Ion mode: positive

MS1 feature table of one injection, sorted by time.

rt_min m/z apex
2.94 477.743 1.1e4
2.94 625.947 1.0e4
2.94 782.425 1.0e4
2.94 422.222 1.0e4
2.94 630.866 9.6e3
2.94 626.549 9.5e3
2.94 373.242 6.4e3
2.94 488.938 5.6e3
2.94 506.758 5.5e3
2.94 636.654 5.4e3
2.94 506.507 5.0e3
2.94 808.430 4.7e3
2.94 426.208 4.4e3
2.94 510.796 3.9e3
2.94 433.229 3.9e3
2.94 653.351 3.8e3
2.94 474.289 1.8e4
2.94 606.318 1.6e4
2.94 485.059 9.7e3
2.94 485.461 8.8e3
2.94 465.238 8.7e3
2.94 606.069 8.3e3
2.94 613.780 7.2e3
2.94 496.286 4.9e3
2.94 485.659 4.5e3
2.94 400.237 4.2e3
2.94 807.756 4.2e3
2.94 675.339 3.8e3
2.94 488.281 3.7e3
2.95 422.732 1.5e4
2.95 485.258 1.3e4
2.95 524.239 9.6e3
2.95 255.945 7.8e3
2.95 543.210 7.7e3
2.95 362.475 6.1e3
2.95 600.351 5.1e3
2.95 697.356 4.9e3
2.95 443.255 4.1e3
2.95 588.305 4.1e3
2.95 584.772 3.8e3
2.95 686.342 1.2e4
2.95 448.544 1.1e4
2.95 685.998 9.5e3
2.95 358.720 7.6e3
2.95 499.889 6.7e3
2.95 497.788 6.6e3
2.95 498.041 6.5e3
2.95 554.285 5.8e3
2.95 194.156 5.6e3
2.95 663.392 5.6e3
2.95 554.062 5.0e3
2.95 671.813 4.6e3
2.95 496.726 4.3e3
2.95 394.229 3.9e3
2.96 562.790 7.0e3
2.96 686.669 6.5e3
2.96 676.292 4.4e3
2.96 770.393 3.8e3
2.96 397.196 1.4e4
2.96 648.798 8.0e3
2.96 466.269 5.2e3
2.96 628.307 5.0e3
2.96 516.277 4.3e3
2.96 697.003 3.8e3
2.97 543.636 1.2e4
2.97 461.245 6.1e3
2.97 725.356 6.0e3
2.97 726.023 5.0e3
2.97 769.876 4.5e3
2.97 514.796 4.4e3
2.97 279.171 1.8e4
2.97 544.517 9.6e3
2.97 497.929 9.3e3
2.97 544.270 8.4e3
2.97 564.357 7.6e3
2.97 120.080 5.9e3
2.97 532.241 5.5e3
2.97 498.594 4.0e3
2.97 648.682 3.8e3
2.97 166.086 3.8e3
2.98 522.205 1.9e4
2.98 503.233 1.1e4
2.98 348.472 7.5e3
2.98 569.306 6.0e3
2.98 657.349 5.0e3
2.98 507.934 4.7e3
2.98 395.237 4.1e3
2.98 541.177 4.0e3
2.98 514.218 6.1e3
2.98 356.217 4.6e3
2.98 447.241 3.9e3
2.99 405.523 2.0e4
2.99 832.678 1.7e4
2.99 851.947 1.4e4
2.99 459.479 1.1e4
2.99 612.326 1.1e4
2.99 529.229 1.1e4
2.99 459.233 1.0e4
2.99 832.427 8.7e3
2.99 600.324 7.4e3
